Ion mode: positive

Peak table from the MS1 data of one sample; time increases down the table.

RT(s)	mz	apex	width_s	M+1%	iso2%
696	110.520	1.1e1	3	-	-
696	102.125	5.8e0	4	-	-
696	102.513	4.1e0	3	-	-
696	313.228	2.0e0	5	-	-
696	235.178	2.0e0	7	-	-
696	138.980	1.3e1	4	-	-
696	142.987	1.0e1	8	-	-
697	469.240	2.0e1	5	-	-
697	259.206	6.1e0	6	-	-
697	213.886	5.1e0	4	-	-
698	241.892	2.1e1	5	-	-
698	100.013	1.1e1	6	-	-
698	130.006	8.1e0	4	-	-
698	178.993	6.1e0	3	-	-
698	243.887	1.4e1	4	-	-
698	112.954	9.1e0	5	-	-
698	236.937	5.1e0	4	-	-
699	143.964	2.9e1	15	-	-
699	522.293	2.7e1	4	-	-
699	101.509	1.1e1	7	-	-
699	109.025	5.1e0	3	-	-
699	172.998	3.0e0	6	-	-
699	104.113	2.0e0	4	-	-
699	115.967	2.2e1	5	-	-
699	101.071	8.1e0	5	-	-
699	100.963	4.1e0	5	-	-
699	163.993	4.1e0	4	-	-
700	178.999	6.1e0	3	-	-
700	103.956	3.0e0	6	-	-
700	309.216	3.0e0	5	-	-
701	186.962	3.6e1	5	-	-
701	335.262	3.6e1	2	-	-
701	140.999	1.9e1	5	-	-
701	140.947	6.1e0	2	-	-
701	110.524	6.1e0	6	-	-
701	286.886	4.1e0	5	-	-
702	597.318	9.1e0	6	-	-
702	130.010	7.1e0	3	-	-
702	102.031	7.1e0	5	-	-
702	115.970	2.7e1	4	-	-
702	538.311	5.1e0	4	-	-
702	153.128	4.1e0	2	-	-
703	100.510	3.6e1	66	-	-
703	100.016	1.3e1	10	-	-
703	117.961	1.1e1	2	-	-
703	139.031	3.0e0	3	-	-
703	217.885	3.0e0	3	-	-
704	144.988	6.1e0	5	-	-
704	637.206	3.0e0	5	-	-
704	437.318	2.0e0	5	-	-
704	335.260	2.6e1	3	-	-
704	146.970	5.8e0	3	-	-
705	279.238	2.3e1	5	-	-
705	100.088	3.0e0	3	-	-
706	353.279	3.3e1	5	-	-
706	184.990	3.2e1	21	-	-
706	165.984	1.2e1	7	-	-
706	100.944	3.0e0	5	-	-
706	241.890	2.4e1	7	-	-
706	112.963	1.1e1	4	-	-
706	303.885	6.1e0	5	-	-
707	115.966	2.1e1	6	-	-
707	158.009	1.3e1	4	-	-
707	137.991	4.1e0	5	-	-
707	112.519	1.9e1	6	-	-
707	337.281	1.8e1	3	-	-
707	149.950	7.1e0	4	-	-
707	108.023	3.0e0	5	-	-
708	454.299	3.0e0	5	-	-
708	246.874	2.0e0	4	-	-
708	100.011	9.8e0	6	-	-
710	138.983	1.1e1	4	-	-
710	243.894	1.1e1	6	-	-
710	256.906	4.1e0	4	-	-
710	131.969	4.1e0	6	-	-
710	108.962	5.1e0	2	-	-
711	101.073	7.9e0	7	-	-
711	102.126	6.1e0	5	-	-
711	118.965	2.0e0	5	-	-
711	114.974	7.8e0	8	-	-
712	101.507	6.9e0	5	-	-
712	102.033	5.1e0	4	-	-
712	128.955	2.6e1	13	-	-
712	113.018	2.2e1	5	-	-
712	112.958	7.8e0	4	-	-
712	555.404	3.0e0	4	-	-
713	184.986	3.6e1	5	-	-
713	115.968	2.6e1	4	-	-
713	110.521	9.1e0	4	-	-
714	186.965	3.1e1	2	-	-
714	140.997	2.7e1	14	-	-
714	142.996	7.0e0	5	-	-
714	102.131	6.5e0	4	-	-
715	533.378	8.1e0	5	-	-
715	174.965	3.0e0	4	-	-
715	151.105	3.0e0	4	-	-
715	379.305	3.1e1	5	-	-
715	101.011	8.1e0	13	-	-
715	130.014	8.1e0	4	-	-
716	423.328	2.0e1	6	-	-
716	117.959	1.1e1	6	-	-
716	313.239	2.5e1	3	-	-
717	396.342	3.7e1	4	23	-
717	445.317	3.4e1	7	-	-
717	125.970	9.1e0	11	-	-
717	112.089	5.1e0	5	-	-
717	111.691	3.0e0	2	-	-
718	130.971	2.5e1	9	-	-
718	291.262	1.8e1	9	-	-
718	286.905	7.1e0	3	-	-
718	112.521	1.8e1	8	-	-
718	367.324	8.4e0	4	-	-
718	114.972	5.1e0	5	-	-
719	223.992	1.4e1	5	-	-
719	110.526	6.8e0	2	-	-
719	597.284	6.1e0	4	-	-
719	111.522	3.2e1	16	-	-
719	243.888	1.2e1	9	25	-
720	433.239	1.5e1	3	-	-
720	396.333	3.1e1	4	-	-
720	137.965	9.1e0	4	-	-
720	102.512	4.1e0	7	-	-
720	102.010	3.0e0	5	-	-
721	143.965	3.6e1	7	-	-
721	100.012	1.1e1	10	-	-
722	142.991	1.3e1	3	-	-
722	103.962	4.1e0	4	-	-
723	507.271	5.1e0	4	-	-
723	393.323	1.2e1	3	-	-
723	114.016	9.1e0	3	-	-
723	171.998	5.1e0	9	-	-
724	111.520	2.6e1	5	-	-
724	440.357	3.4e1	3	-	-
724	445.324	2.3e1	4	-	-
724	371.281	1.5e1	3	-	-
725	115.967	2.1e1	3	-	-
725	410.355	3.1e1	8	-	-
725	101.508	1.0e1	3	-	-
725	512.413	8.1e0	2	-	-
725	354.943	4.1e0	5	-	-
725	146.965	2.1e0	4	-	-
726	102.129	7.1e0	6	-	-
726	425.382	5.1e0	5	-	-
726	116.984	3.0e0	4	-	-
726	101.009	1.2e1	4	-	-
726	397.350	6.1e0	4	-	-
727	117.963	1.1e1	3	-	-
727	441.370	8.1e0	4	-	-
727	129.952	2.0e0	3	-	-
727	508.374	2.0e0	4	-	-
727	484.383	2.4e1	4	-	-
727	579.298	1.3e1	7	-	-
727	153.980	1.1e1	5	-	-
727	322.302	8.1e0	4	-	-
728	224.992	5.1e0	6	-	-
728	358.803	2.0e0	3	-	-
728	379.307	2.5e1	9	-	-
728	128.954	2.3e1	9	-	-
728	165.988	1.5e1	7	-	-
728	159.969	9.1e0	6	-	-
728	455.389	8.1e0	6	-	-
728	337.299	8.1e0	3	-	-
729	272.876	3.4e0	4	-	-
729	101.508	9.1e0	5	-	-
729	204.963	3.6e0	6	-	-
730	113.017	2.3e1	13	-	-
730	140.951	9.4e0	4	-	-
730	394.342	9.1e0	4	-	-
730	140.997	2.6e1	8	-	-
730	484.390	2.5e1	3	-	-
731	313.247	1.2e1	5	-	-
731	122.967	3.0e0	3	-	-
731	102.512	7.1e0	4	-	-
731	101.972	4.1e0	6	-	-
731	111.642	4.1e0	5	-	-
732	142.991	1.8e1	9	-	-
732	130.011	5.1e0	6	-	-
732	434.243	3.0e0	7	-	-
732	110.930	5.1e0	3	-	-
733	143.961	3.1e1	9	-	-
733	445.322	1.6e1	3	-	-
733	102.012	3.0e0	5	-	-
733	111.982	1.6e1	4	-	-
734	100.011	1.5e1	15	-	-
734	101.012	9.1e0	7	-	-
734	102.032	5.1e0	4	-	-
735	101.074	1.2e1	6	-	-
735	110.522	8.1e0	3	-	-
735	111.685	4.1e0	3	-	-
735	165.984	1.5e1	6	-	-
736	141.984	3.7e1	3	-	-
736	115.967	2.5e1	15	-	-
736	112.520	2.5e1	23	-	-
736	117.964	1.2e1	8	-	-
736	273.160	4.1e0	6	-	-
736	102.098	2.0e0	4	-	-
736	128.957	2.9e1	6	-	-
736	127.963	5.1e0	4	-	-
737	393.325	6.1e0	5	-	-
737	117.932	3.0e0	4	-	-
737	580.279	3.0e0	3	-	-
737	497.350	2.8e1	6	-	-
737	141.001	2.5e1	7	-	-
737	100.017	1.1e1	7	-	-
737	416.312	3.0e0	4	-	-
738	101.507	9.1e0	6	-	-
738	110.951	4.1e0	5	-	-
738	111.986	1.3e1	5	-	-
738	103.957	5.1e0	7	-	-
739	112.223	2.0e0	4	-	-
739	137.974	1.2e1	3	-	-
739	371.275	1.1e1	7	-	-
739	109.517	7.1e0	4	-	-
740	241.887	2.5e1	6	-	-
740	138.976	1.4e1	4	-	-
740	130.008	9.1e0	3	-	-
740	321.185	3.0e0	5	-	-
741	130.972	1.5e1	5	-	-
741	114.973	8.1e0	5	-	-
741	140.951	8.1e0	5	-	-
741	480.296	6.1e0	4	-	-
741	187.961	4.1e0	6	-	-
741	166.992	3.0e0	6	-	-
742	223.992	2.0e1	6	-	-
742	114.017	7.1e0	2	-	-
742	102.127	5.1e0	3	-	-
742	124.961	4.1e0	3	-	-
742	183.961	4.1e0	4	-	-
743	182.972	3.3e1	6	-	-
743	143.965	3.2e1	6	-	-
743	313.926	7.1e0	4	-	-
743	154.974	1.5e1	3	-	-
743	101.010	1.2e1	4	-	-
743	108.021	6.1e0	4	-	-
743	305.271	5.1e0	3	-	-
744	184.984	3.5e1	4	-	-
744	113.017	2.0e1	5	-	-
744	243.884	1.6e1	3	-	-
744	354.938	5.1e0	3	-	-
744	208.940	2.0e0	5	-	-
744	223.989	2.1e1	8	-	-
744	165.990	1.8e1	10	-	-
745	241.891	2.6e1	6	-	-
745	178.993	5.1e0	5	-	-
745	140.997	2.6e1	11	-	-
745	112.954	9.0e0	3	-	-
745	335.259	8.4e0	6	-	-
746	110.517	7.1e0	6	-	-
746	122.960	3.0e0	5	-	-
746	112.310	2.0e0	6	-	-
746	258.883	6.1e0	5	-	-
747	124.970	6.1e0	4	-	-
747	357.282	2.0e0	4	-	-
748	158.005	1.4e1	7	-	-
748	523.364	1.3e1	5	-	-
748	112.363	2.0e0	6	-	-
749	108.969	5.1e0	4	-	-
749	101.506	1.1e1	4	-	-
749	178.998	1.1e1	7	-	-
749	140.956	1.0e1	5	-	-
749	102.014	2.0e0	3	-	-
750	102.130	1.0e1	3	-	-
750	301.147	1.0e1	6	-	-
750	394.327	2.0e0	5	-	-
751	556.460	8.1e0	5	-	-
751	109.519	5.1e0	6	-	-
751	111.915	4.7e0	2	-	-
751	101.068	1.0e1	7	-	-
752	166.982	8.1e0	3	-	-
752	186.970	3.4e1	3	-	-
752	149.026	2.6e1	9	-	-
752	128.957	1.3e1	7	-	-
752	142.998	1.2e1	6	-	-
753	231.946	4.1e0	3	-	-
753	102.505	2.0e0	4	-	-
754	101.071	1.7e1	19	-	-
754	114.976	7.1e0	3	-	-
754	161.972	4.1e0	3	-	-
754	149.955	7.1e0	4	-	-
756	128.952	2.1e1	4	-	-
756	146.984	8.9e0	3	-	-
756	109.975	6.7e0	2	-	-
756	141.469	2.0e0	8	-	-
757	171.992	5.1e0	5	-	-
757	187.989	5.1e0	5	-	-
758	156.994	1.4e1	3	-	-
758	523.369	8.9e0	7	-	-
758	182.972	3.5e1	5	-	-
758	143.961	3.0e1	3	-	-
758	149.021	1.5e1	3	-	-
758	117.967	8.1e0	5	-	-
758	163.999	5.1e0	9	-	-
758	100.959	5.1e0	3	-	-
759	145.962	1.5e1	5	-	-
759	102.511	4.1e0	5	-	-
759	100.014	1.3e1	4	-	-
759	512.400	1.1e1	4	-	-
759	178.992	1.1e1	4	-	-
759	169.981	8.1e0	4	-	-
759	160.974	3.0e0	5	-	-
759	538.535	3.0e0	3	-	-
760	523.359	7.4e0	4	-	-
760	243.888	2.2e1	6	-	-
760	130.966	1.2e1	7	-	-
760	114.018	1.0e1	4	-	-
760	101.010	8.1e0	5	-	-
760	474.350	4.1e0	6	-	-
761	473.354	1.6e1	5	-	-
761	140.956	1.5e1	6	-	-
761	101.511	1.1e1	5	-	-
761	102.507	5.1e0	7	-	-
761	254.913	5.1e0	6	-	-
761	113.520	4.1e0	7	-	-
761	103.961	3.0e0	6	-	-
761	109.525	5.1e0	5	-	-
761	130.009	5.1e0	6	-	-
761	276.047	3.0e0	4	-	-
762	429.325	2.6e1	4	-	-
762	147.934	3.0e0	4	-	-
762	131.532	2.0e0	4	-	-
762	241.891	2.2e1	4	27	-
762	149.026	1.9e1	6	-	-
763	128.957	2.3e1	6	-	-
763	223.989	2.0e1	4	-	-
763	224.996	7.1e0	3	-	-
763	101.015	7.1e0	4	-	-
763	114.974	5.1e0	10	-	-
763	111.834	3.0e0	3	-	-
764	241.885	2.0e1	6	-	-
764	165.990	1.6e1	10	-	-
764	282.918	6.1e0	4	-	-
764	150.030	5.1e0	7	-	-
764	285.916	4.1e0	5	-	-
764	112.114	3.0e0	6	-	-
764	150.984	2.0e0	4	-	-
765	113.017	2.3e1	16	-	-
765	279.166	6.1e0	5	-	-
765	146.983	5.1e0	3	-	-
766	112.519	2.6e1	8	-	-
766	137.969	1.3e1	4	-	-
766	108.022	4.1e0	6	-	-
766	429.329	3.0e1	4	-	-
766	292.892	2.0e0	5	-	-
767	153.963	1.0e1	3	-	-
767	100.964	4.1e0	4	-	-
767	111.692	3.0e0	4	-	-
767	125.968	8.3e0	9	-	-
768	100.013	1.6e1	10	-	-
768	385.299	1.5e1	5	-	-
768	424.361	1.2e1	6	-	-
768	102.032	4.1e0	5	-	-
769	100.015	1.5e1	7	-	-
769	338.287	1.0e1	4	-	-
769	101.507	8.1e0	6	-	-
769	112.086	3.0e0	3	-	-
769	112.171	3.0e0	4	-	-
769	110.020	3.7e1	30	-	-
769	223.993	2.0e1	6	-	-
769	338.268	8.1e0	9	-	-
769	100.956	5.1e0	4	-	-
770	115.966	2.9e1	5	-	-
770	429.316	2.8e1	8	-	-
770	140.997	3.8e1	18	-	-
770	145.962	1.9e1	3	-	-
770	140.949	8.5e0	4	-	-
770	153.958	6.1e0	4	-	-
770	182.191	6.1e0	3	-	-
770	103.962	4.1e0	2	-	-
770	269.167	2.0e0	5	-	-
771	101.009	7.9e0	6	-	-
771	113.518	6.1e0	4	-	-
772	363.312	1.2e1	7	-	-
772	126.976	6.6e0	4	-	-
772	517.353	3.0e0	3	-	-
772	562.218	3.0e0	4	-	-
772	195.991	6.1e0	8	-	-
772	301.157	4.1e0	4	-	-
772	108.522	3.0e0	4	-	-
773	241.889	2.7e1	6	-	-
773	163.990	7.1e0	4	-	-
773	145.958	1.9e1	3	-	-
774	512.433	7.1e0	5	-	-
774	465.794	3.0e0	5	-	-
774	112.794	3.0e0	3	-	-
774	125.967	1.2e1	7	-	-
774	473.349	1.1e1	4	-	-
774	142.956	5.1e0	4	-	-
775	112.520	2.5e1	6	-	-
775	228.234	4.1e0	4	-	-
775	108.967	4.1e0	6	-	-
775	128.034	2.0e0	5	-	-
775	130.971	8.4e0	2	-	-
775	110.519	7.1e0	5	-	-
775	112.964	4.8e0	4	-	-
776	295.895	7.2e0	6	-	-
776	165.991	2.0e1	6	-	-
776	137.961	9.1e0	7	-	-
776	102.131	8.1e0	4	-	-
776	108.023	4.1e0	7	-	-
776	270.891	3.0e0	2	-	-
